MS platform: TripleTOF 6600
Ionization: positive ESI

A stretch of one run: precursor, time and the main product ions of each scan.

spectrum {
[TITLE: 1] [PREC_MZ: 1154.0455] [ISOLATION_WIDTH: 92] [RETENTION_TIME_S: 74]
mass/charge | Rel. Int.
--- | ---
595.018 | 47
609.007 | 100
619.985 | 45
623.967 | 52
624.979 | 42
630.996 | 62
639.946 | 39
640.955 | 48
652.968 | 46
886.035 | 50
913.008 | 70
919.013 | 49
920.999 | 52
934.987 | 87
}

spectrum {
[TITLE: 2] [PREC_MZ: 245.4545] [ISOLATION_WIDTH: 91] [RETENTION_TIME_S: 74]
mass/charge | Rel. Int.
--- | ---
249.053 | 52
267.076 | 100
289.040 | 10
}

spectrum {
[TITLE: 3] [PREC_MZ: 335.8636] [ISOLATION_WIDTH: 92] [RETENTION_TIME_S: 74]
mass/charge | Rel. Int.
--- | ---
160.131 | 19
185.938 | 16
281.047 | 6
293.241 | 33
294.020 | 5
294.244 | 4
297.079 | 4
305.009 | 7
309.235 | 8
320.978 | 5
326.111 | 100
327.109 | 10
370.870 | 4
375.231 | 5
}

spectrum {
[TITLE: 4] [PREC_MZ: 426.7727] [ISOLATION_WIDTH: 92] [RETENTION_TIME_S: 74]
mass/charge | Rel. Int.
--- | ---
122.079 | 57
249.050 | 18
267.061 | 100
268.063 | 8
388.134 | 29
}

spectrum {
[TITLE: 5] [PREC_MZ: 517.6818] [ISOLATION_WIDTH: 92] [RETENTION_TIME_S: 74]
mass/charge | Rel. Int.
--- | ---
249.050 | 6
267.062 | 75
268.064 | 6
289.045 | 100
290.045 | 10
555.092 | 56
556.093 | 12
557.077 | 27
558.079 | 5
}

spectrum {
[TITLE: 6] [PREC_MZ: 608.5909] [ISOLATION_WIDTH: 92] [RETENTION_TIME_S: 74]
mass/charge | Rel. Int.
--- | ---
305.008 | 10
569.022 | 6
571.062 | 100
572.065 | 15
573.065 | 5
582.032 | 5
585.037 | 4
586.027 | 47
587.034 | 85
588.037 | 16
589.035 | 11
}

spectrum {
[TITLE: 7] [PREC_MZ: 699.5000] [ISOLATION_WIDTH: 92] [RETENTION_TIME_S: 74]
mass/charge | Rel. Int.
--- | ---
249.050 | 29
267.059 | 63
571.061 | 25
586.025 | 27
587.033 | 100
588.037 | 20
608.007 | 24
609.013 | 21
630.947 | 60
631.948 | 17
635.944 | 16
640.952 | 23
676.951 | 17
679.355 | 42
}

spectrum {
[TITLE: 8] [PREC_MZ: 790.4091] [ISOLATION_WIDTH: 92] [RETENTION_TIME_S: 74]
mass/charge | Rel. Int.
--- | ---
267.060 | 5
555.085 | 8
557.075 | 9
571.064 | 100
572.066 | 15
}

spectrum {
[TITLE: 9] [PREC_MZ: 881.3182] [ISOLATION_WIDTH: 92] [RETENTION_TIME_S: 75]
mass/charge | Rel. Int.
--- | ---
571.061 | 53
572.066 | 65
573.067 | 32
586.027 | 48
587.033 | 67
593.038 | 67
595.021 | 49
609.008 | 78
610.007 | 26
610.997 | 33
623.975 | 52
624.981 | 100
639.947 | 36
640.955 | 86
}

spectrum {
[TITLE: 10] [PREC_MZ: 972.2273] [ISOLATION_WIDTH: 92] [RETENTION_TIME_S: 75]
mass/charge | Rel. Int.
--- | ---
608.001 | 61
609.013 | 72
624.979 | 65
640.951 | 52
663.937 | 65
664.927 | 52
668.943 | 100
674.958 | 65
678.893 | 76
684.914 | 74
694.870 | 99
897.007 | 64
944.952 | 50
960.930 | 79
}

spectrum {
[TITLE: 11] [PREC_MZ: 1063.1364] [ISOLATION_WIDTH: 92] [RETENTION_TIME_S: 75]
mass/charge | Rel. Int.
--- | ---
267.059 | 57
289.042 | 72
555.085 | 17
557.071 | 15
571.058 | 100
579.046 | 30
601.033 | 49
607.998 | 11
625.998 | 19
627.997 | 12
629.989 | 84
630.984 | 30
956.968 | 14
963.973 | 12
}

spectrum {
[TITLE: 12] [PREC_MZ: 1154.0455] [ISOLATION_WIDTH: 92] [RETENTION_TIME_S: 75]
mass/charge | Rel. Int.
--- | ---
593.033 | 36
595.021 | 39
609.004 | 100
609.995 | 26
611.002 | 29
623.974 | 56
624.979 | 55
630.988 | 36
640.950 | 39
652.965 | 23
913.010 | 27
919.014 | 22
928.979 | 24
934.984 | 26
}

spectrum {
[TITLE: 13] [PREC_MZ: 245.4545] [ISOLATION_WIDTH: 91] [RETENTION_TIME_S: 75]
mass/charge | Rel. Int.
--- | ---
249.052 | 46
267.071 | 100
289.042 | 9
}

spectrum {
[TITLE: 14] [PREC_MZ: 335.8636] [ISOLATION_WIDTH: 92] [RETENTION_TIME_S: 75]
mass/charge | Rel. Int.
--- | ---
160.131 | 32
185.938 | 15
281.048 | 17
293.241 | 65
294.019 | 10
294.243 | 8
297.078 | 11
302.138 | 7
305.007 | 19
309.234 | 11
320.978 | 12
326.108 | 100
327.110 | 11
375.232 | 22
}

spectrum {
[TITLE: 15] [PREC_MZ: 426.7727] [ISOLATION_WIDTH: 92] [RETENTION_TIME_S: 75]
mass/charge | Rel. Int.
--- | ---
122.079 | 67
249.050 | 40
267.060 | 100
268.062 | 9
385.240 | 16
388.134 | 44
389.136 | 6
473.960 | 5
}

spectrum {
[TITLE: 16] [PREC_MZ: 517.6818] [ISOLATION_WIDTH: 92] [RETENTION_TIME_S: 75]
mass/charge | Rel. Int.
--- | ---
249.050 | 10
267.061 | 70
268.064 | 6
289.043 | 100
290.045 | 9
533.113 | 4
555.092 | 67
556.093 | 14
557.076 | 31
558.078 | 5
}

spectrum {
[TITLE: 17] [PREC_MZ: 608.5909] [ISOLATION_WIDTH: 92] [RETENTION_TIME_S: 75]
mass/charge | Rel. Int.
--- | ---
267.060 | 11
305.008 | 13
326.107 | 4
569.021 | 6
571.062 | 100
572.064 | 17
573.064 | 4
577.073 | 4
582.031 | 6
586.028 | 46
587.034 | 80
588.037 | 15
589.036 | 10
609.013 | 5
}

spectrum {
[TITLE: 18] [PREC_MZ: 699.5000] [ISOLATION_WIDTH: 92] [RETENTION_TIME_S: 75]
mass/charge | Rel. Int.
--- | ---
249.049 | 26
267.060 | 70
557.073 | 24
571.057 | 46
586.023 | 57
587.033 | 100
588.038 | 22
608.003 | 22
609.010 | 41
623.971 | 41
624.976 | 28
630.946 | 28
639.945 | 23
640.952 | 29
}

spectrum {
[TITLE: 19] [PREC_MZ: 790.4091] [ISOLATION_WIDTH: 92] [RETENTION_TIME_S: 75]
mass/charge | Rel. Int.
--- | ---
555.083 | 9
557.075 | 8
571.063 | 100
572.065 | 15
}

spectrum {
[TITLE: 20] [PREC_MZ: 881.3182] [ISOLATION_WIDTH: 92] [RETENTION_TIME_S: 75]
mass/charge | Rel. Int.
--- | ---
571.060 | 46
572.063 | 56
573.062 | 29
586.026 | 45
587.031 | 68
593.037 | 100
595.021 | 44
608.002 | 28
609.007 | 88
610.999 | 30
615.020 | 33
623.972 | 40
624.979 | 100
640.952 | 59
}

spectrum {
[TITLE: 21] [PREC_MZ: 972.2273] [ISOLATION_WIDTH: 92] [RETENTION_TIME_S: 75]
mass/charge | Rel. Int.
--- | ---
289.039 | 43
609.009 | 48
624.978 | 52
663.933 | 56
664.921 | 55
667.932 | 44
668.938 | 100
674.952 | 54
678.901 | 94
683.907 | 43
684.919 | 76
690.926 | 43
694.871 | 76
960.929 | 54
}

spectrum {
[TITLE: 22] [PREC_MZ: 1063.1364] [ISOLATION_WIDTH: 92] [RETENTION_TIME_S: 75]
mass/charge | Rel. Int.
--- | ---
267.063 | 18
289.040 | 56
571.065 | 25
577.072 | 12
579.054 | 19
601.033 | 51
608.005 | 14
625.980 | 14
629.988 | 100
630.993 | 24
674.957 | 12
962.965 | 14
972.941 | 14
990.919 | 14
}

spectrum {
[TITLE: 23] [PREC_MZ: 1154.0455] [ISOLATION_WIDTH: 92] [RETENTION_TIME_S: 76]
mass/charge | Rel. Int.
--- | ---
593.031 | 37
595.017 | 32
609.007 | 100
615.013 | 24
623.969 | 27
624.979 | 36
630.985 | 40
636.997 | 25
652.967 | 36
913.014 | 41
919.014 | 31
921.002 | 26
928.980 | 33
934.988 | 39
}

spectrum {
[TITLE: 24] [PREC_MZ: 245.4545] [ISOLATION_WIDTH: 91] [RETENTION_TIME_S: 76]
mass/charge | Rel. Int.
--- | ---
249.053 | 50
267.067 | 100
289.042 | 10
}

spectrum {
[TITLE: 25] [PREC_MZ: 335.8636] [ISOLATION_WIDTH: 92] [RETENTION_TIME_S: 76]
mass/charge | Rel. Int.
--- | ---
160.130 | 18
281.048 | 15
293.241 | 43
294.019 | 8
297.078 | 11
305.008 | 28
309.235 | 7
320.978 | 12
326.109 | 100
327.111 | 10
337.981 | 6
356.954 | 8
375.231 | 56
376.234 | 10
}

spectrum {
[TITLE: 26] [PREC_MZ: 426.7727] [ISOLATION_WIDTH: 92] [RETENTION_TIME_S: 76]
mass/charge | Rel. Int.
--- | ---
122.079 | 58
249.050 | 22
267.061 | 100
268.064 | 9
305.006 | 5
385.239 | 24
388.134 | 42
389.136 | 5
426.079 | 7
442.050 | 8
}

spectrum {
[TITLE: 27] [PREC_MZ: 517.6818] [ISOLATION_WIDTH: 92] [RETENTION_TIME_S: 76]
mass/charge | Rel. Int.
--- | ---
267.061 | 25
289.043 | 100
290.046 | 9
305.007 | 4
555.092 | 68
556.092 | 17
557.077 | 34
558.078 | 6
}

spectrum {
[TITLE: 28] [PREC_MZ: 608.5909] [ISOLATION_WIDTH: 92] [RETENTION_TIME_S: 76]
mass/charge | Rel. Int.
--- | ---
305.008 | 11
311.023 | 6
569.023 | 5
571.063 | 100
572.065 | 17
573.063 | 4
577.072 | 6
582.029 | 4
586.029 | 35
587.034 | 59
588.036 | 11
589.036 | 7
593.041 | 8
609.012 | 8
}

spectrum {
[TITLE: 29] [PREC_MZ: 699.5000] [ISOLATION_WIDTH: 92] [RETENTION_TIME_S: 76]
mass/charge | Rel. Int.
--- | ---
267.060 | 42
397.211 | 35
571.060 | 43
586.024 | 37
587.034 | 53
607.999 | 33
609.009 | 68
610.003 | 24
623.973 | 100
624.978 | 71
630.951 | 26
639.946 | 36
640.954 | 43
662.929 | 27
}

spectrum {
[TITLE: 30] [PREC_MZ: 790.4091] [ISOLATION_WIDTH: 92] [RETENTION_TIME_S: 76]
mass/charge | Rel. Int.
--- | ---
289.040 | 5
555.084 | 9
557.072 | 8
571.062 | 100
572.065 | 16
}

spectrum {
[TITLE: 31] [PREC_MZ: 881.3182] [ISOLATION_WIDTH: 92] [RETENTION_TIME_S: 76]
mass/charge | Rel. Int.
--- | ---
593.036 | 98
594.039 | 25
595.023 | 44
609.007 | 100
610.007 | 24
610.999 | 26
615.020 | 47
623.972 | 46
624.979 | 94
625.981 | 25
630.990 | 45
637.001 | 22
640.953 | 40
646.959 | 30
}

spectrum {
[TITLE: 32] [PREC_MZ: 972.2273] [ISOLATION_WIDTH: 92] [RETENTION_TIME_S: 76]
mass/charge | Rel. Int.
--- | ---
289.041 | 42
375.230 | 51
609.003 | 48
629.987 | 41
663.931 | 54
664.929 | 49
667.939 | 56
668.943 | 100
674.946 | 64
678.901 | 76
684.910 | 65
701.215 | 38
944.951 | 43
960.931 | 41
}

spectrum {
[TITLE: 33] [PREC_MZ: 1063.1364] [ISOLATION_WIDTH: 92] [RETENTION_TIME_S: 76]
mass/charge | Rel. Int.
--- | ---
289.041 | 82
375.232 | 27
571.058 | 17
579.052 | 25
601.033 | 65
625.994 | 22
629.990 | 100
630.986 | 35
636.999 | 15
645.959 | 22
651.972 | 17
658.978 | 17
674.957 | 15
988.907 | 17
}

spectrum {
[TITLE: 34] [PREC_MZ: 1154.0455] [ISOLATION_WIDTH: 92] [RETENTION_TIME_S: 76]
mass/charge | Rel. Int.
--- | ---
609.008 | 100
630.986 | 69
636.998 | 37
646.958 | 33
652.974 | 65
658.984 | 40
668.941 | 32
897.040 | 33
899.023 | 34
913.014 | 64
919.018 | 44
921.000 | 42
928.987 | 50
934.988 | 65
}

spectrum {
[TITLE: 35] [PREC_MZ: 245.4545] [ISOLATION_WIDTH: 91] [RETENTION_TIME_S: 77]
mass/charge | Rel. Int.
--- | ---
249.051 | 34
267.066 | 100
268.067 | 5
289.043 | 10
}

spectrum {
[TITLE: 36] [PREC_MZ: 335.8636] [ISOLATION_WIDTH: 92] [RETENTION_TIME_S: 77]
mass/charge | Rel. Int.
--- | ---
160.130 | 18
281.049 | 32
282.048 | 9
293.241 | 43
297.080 | 23
305.007 | 50
309.028 | 10
320.979 | 19
326.108 | 99
327.111 | 8
337.981 | 11
356.957 | 15
375.232 | 100
376.234 | 18
}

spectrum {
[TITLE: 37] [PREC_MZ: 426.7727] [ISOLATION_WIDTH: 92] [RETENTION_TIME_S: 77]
mass/charge | Rel. Int.
--- | ---
122.079 | 57
249.050 | 17
267.060 | 100
268.063 | 9
305.005 | 9
385.239 | 37
388.133 | 28
402.191 | 6
410.098 | 5
426.080 | 20
442.053 | 17
448.272 | 4
473.959 | 6
}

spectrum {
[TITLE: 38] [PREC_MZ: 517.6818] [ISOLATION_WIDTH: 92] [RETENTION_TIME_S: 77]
mass/charge | Rel. Int.
--- | ---
267.061 | 44
268.064 | 4
289.043 | 100
290.045 | 9
305.007 | 6
555.092 | 59
556.091 | 15
557.077 | 29
558.080 | 5
}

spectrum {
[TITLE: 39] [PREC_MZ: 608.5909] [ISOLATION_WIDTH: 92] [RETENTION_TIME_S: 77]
mass/charge | Rel. Int.
--- | ---
267.060 | 6
305.008 | 11
311.023 | 8
571.063 | 100
572.065 | 18
577.072 | 9
579.057 | 6
586.027 | 31
587.034 | 51
588.037 | 10
589.033 | 7
593.041 | 16
609.010 | 13
624.979 | 6
}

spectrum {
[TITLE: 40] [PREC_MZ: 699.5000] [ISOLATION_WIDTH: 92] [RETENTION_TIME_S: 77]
mass/charge | Rel. Int.
--- | ---
267.060 | 21
397.215 | 27
571.061 | 25
586.026 | 25
587.030 | 28
608.004 | 26
609.003 | 65
611.000 | 30
623.970 | 100
624.978 | 58
630.971 | 21
639.945 | 35
640.950 | 24
662.933 | 28
}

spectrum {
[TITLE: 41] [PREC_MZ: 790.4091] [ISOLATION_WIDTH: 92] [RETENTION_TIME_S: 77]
mass/charge | Rel. Int.
--- | ---
289.042 | 6
555.083 | 4
557.070 | 6
571.062 | 100
572.063 | 16
640.952 | 5
}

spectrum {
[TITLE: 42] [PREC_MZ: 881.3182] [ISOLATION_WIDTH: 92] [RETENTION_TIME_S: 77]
mass/charge | Rel. Int.
--- | ---
579.052 | 22
593.041 | 100
595.021 | 39
599.053 | 22
607.999 | 20
609.007 | 90
615.021 | 60
623.973 | 27
624.981 | 58
629.983 | 23
630.992 | 48
637.008 | 25
640.949 | 21
646.963 | 25
}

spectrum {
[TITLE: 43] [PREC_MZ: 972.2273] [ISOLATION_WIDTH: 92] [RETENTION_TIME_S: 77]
mass/charge | Rel. Int.
--- | ---
289.040 | 39
375.230 | 44
629.984 | 48
663.935 | 38
664.937 | 33
667.936 | 62
668.939 | 100
669.946 | 27
674.961 | 60
678.897 | 52
683.914 | 27
684.912 | 70
690.919 | 38
706.898 | 27
}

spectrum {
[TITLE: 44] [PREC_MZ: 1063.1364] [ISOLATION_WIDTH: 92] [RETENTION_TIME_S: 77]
mass/charge | Rel. Int.
--- | ---
289.042 | 47
375.229 | 20
601.033 | 45
625.992 | 16
629.988 | 100
630.986 | 16
645.957 | 15
651.974 | 16
652.971 | 21
658.978 | 17
668.944 | 17
674.957 | 17
972.932 | 20
978.948 | 15
}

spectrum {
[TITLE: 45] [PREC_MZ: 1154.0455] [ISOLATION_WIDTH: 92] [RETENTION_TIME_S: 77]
mass/charge | Rel. Int.
--- | ---
375.233 | 42
609.010 | 100
629.986 | 58
630.987 | 97
636.998 | 69
652.976 | 99
658.983 | 61
668.935 | 42
897.036 | 46
899.022 | 46
913.012 | 50
919.016 | 44
921.009 | 48
935.005 | 57
}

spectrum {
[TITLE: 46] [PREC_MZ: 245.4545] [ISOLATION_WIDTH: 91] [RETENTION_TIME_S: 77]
mass/charge | Rel. Int.
--- | ---
249.051 | 35
267.064 | 100
268.065 | 6
289.042 | 12
}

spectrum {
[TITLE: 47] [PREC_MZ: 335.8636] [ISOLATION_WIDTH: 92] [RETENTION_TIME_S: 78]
mass/charge | Rel. Int.
--- | ---
160.130 | 15
281.048 | 39
282.048 | 10
293.240 | 41
297.079 | 26
299.068 | 10
305.008 | 57
309.027 | 10
320.978 | 19
326.108 | 61
337.981 | 12
356.955 | 20
375.232 | 100
376.234 | 18
}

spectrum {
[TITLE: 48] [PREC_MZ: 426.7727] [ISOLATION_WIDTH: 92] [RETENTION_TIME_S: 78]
mass/charge | Rel. Int.
--- | ---
122.079 | 54
249.049 | 18
267.060 | 100
268.063 | 9
305.005 | 16
385.240 | 33
388.133 | 39
402.192 | 9
410.103 | 7
412.089 | 6
426.080 | 33
441.046 | 7
442.051 | 25
448.271 | 20
}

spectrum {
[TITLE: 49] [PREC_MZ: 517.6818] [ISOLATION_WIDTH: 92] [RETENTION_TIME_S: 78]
mass/charge | Rel. Int.
--- | ---
249.048 | 4
267.060 | 14
289.042 | 100
290.044 | 9
305.005 | 10
441.799 | 5
475.946 | 5
509.270 | 5
526.294 | 12
555.090 | 66
556.092 | 18
557.075 | 41
558.077 | 7
}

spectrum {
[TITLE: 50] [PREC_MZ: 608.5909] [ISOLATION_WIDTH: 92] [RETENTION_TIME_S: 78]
mass/charge | Rel. Int.
--- | ---
305.007 | 11
311.024 | 11
571.062 | 100
572.064 | 18
577.072 | 11
579.053 | 8
586.027 | 30
587.032 | 42
588.036 | 8
593.041 | 24
608.005 | 7
609.009 | 16
615.026 | 6
624.981 | 7
}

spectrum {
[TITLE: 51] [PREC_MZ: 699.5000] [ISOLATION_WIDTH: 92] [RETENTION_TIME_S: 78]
mass/charge | Rel. Int.
--- | ---
397.213 | 22
571.061 | 26
586.026 | 31
587.032 | 27
608.007 | 40
609.009 | 92
623.970 | 100
624.979 | 77
625.982 | 23
639.947 | 25
640.949 | 22
645.951 | 26
646.954 | 23
662.929 | 26
}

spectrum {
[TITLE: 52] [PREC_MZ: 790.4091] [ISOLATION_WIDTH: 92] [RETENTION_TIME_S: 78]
mass/charge | Rel. Int.
--- | ---
289.040 | 10
555.085 | 5
557.071 | 5
571.063 | 100
572.066 | 21
624.979 | 5
626.988 | 5
630.993 | 7
632.970 | 5
640.948 | 8
646.955 | 6
661.914 | 5
662.925 | 7
684.901 | 5
}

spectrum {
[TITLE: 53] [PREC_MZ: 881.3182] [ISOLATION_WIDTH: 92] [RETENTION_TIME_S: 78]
mass/charge | Rel. Int.
--- | ---
579.057 | 22
593.038 | 100
595.016 | 37
599.049 | 30
601.034 | 23
609.005 | 73
615.022 | 72
623.972 | 37
624.974 | 43
629.988 | 30
630.990 | 65
637.003 | 43
646.958 | 28
652.967 | 38
}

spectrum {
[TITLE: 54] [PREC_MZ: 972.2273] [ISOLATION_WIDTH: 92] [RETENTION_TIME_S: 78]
mass/charge | Rel. Int.
--- | ---
289.041 | 41
375.237 | 27
629.987 | 39
664.931 | 29
667.938 | 56
668.940 | 100
669.952 | 29
670.947 | 23
674.952 | 72
684.904 | 51
690.919 | 37
700.883 | 25
934.977 | 28
972.946 | 29
}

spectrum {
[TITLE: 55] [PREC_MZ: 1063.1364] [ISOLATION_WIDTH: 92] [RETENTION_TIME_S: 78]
mass/charge | Rel. Int.
--- | ---
289.047 | 54
601.036 | 48
602.047 | 21
615.025 | 19
625.987 | 17
629.985 | 100
630.988 | 30
636.998 | 22
652.971 | 20
658.976 | 28
668.933 | 24
674.941 | 26
684.901 | 16
1010.882 | 16
}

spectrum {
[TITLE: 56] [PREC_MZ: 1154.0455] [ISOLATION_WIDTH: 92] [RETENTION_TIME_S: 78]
mass/charge | Rel. Int.
--- | ---
289.043 | 48
601.040 | 57
609.021 | 42
629.986 | 68
630.996 | 71
637.006 | 62
652.970 | 100
658.973 | 67
915.004 | 44
919.016 | 90
927.024 | 45
928.990 | 45
934.987 | 81
935.985 | 59
}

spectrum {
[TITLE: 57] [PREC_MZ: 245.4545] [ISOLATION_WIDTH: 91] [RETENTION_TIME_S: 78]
mass/charge | Rel. Int.
--- | ---
249.051 | 33
267.063 | 100
268.065 | 8
289.042 | 13
}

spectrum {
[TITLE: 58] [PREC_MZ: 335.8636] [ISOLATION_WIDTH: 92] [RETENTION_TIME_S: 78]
mass/charge | Rel. Int.
--- | ---
160.130 | 40
281.049 | 92
282.049 | 24
293.241 | 100
297.080 | 63
299.067 | 22
305.007 | 99
308.085 | 20
320.978 | 30
323.016 | 16
326.108 | 62
337.981 | 19
356.954 | 30
375.232 | 75
}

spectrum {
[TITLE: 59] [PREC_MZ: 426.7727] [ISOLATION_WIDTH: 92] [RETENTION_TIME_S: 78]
mass/charge | Rel. Int.
--- | ---
122.079 | 61
249.049 | 22
267.060 | 100
268.063 | 9
305.007 | 20
385.239 | 18
388.133 | 29
404.204 | 11
410.102 | 14
412.095 | 11
426.080 | 46
442.054 | 33
448.272 | 69
449.275 | 14
}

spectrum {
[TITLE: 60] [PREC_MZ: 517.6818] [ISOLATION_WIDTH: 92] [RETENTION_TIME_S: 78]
mass/charge | Rel. Int.
--- | ---
267.061 | 45
289.042 | 100
290.043 | 10
305.007 | 12
441.044 | 5
441.797 | 12
442.797 | 6
445.789 | 5
509.268 | 4
526.294 | 7
555.091 | 78
556.089 | 19
557.078 | 44
558.079 | 9
}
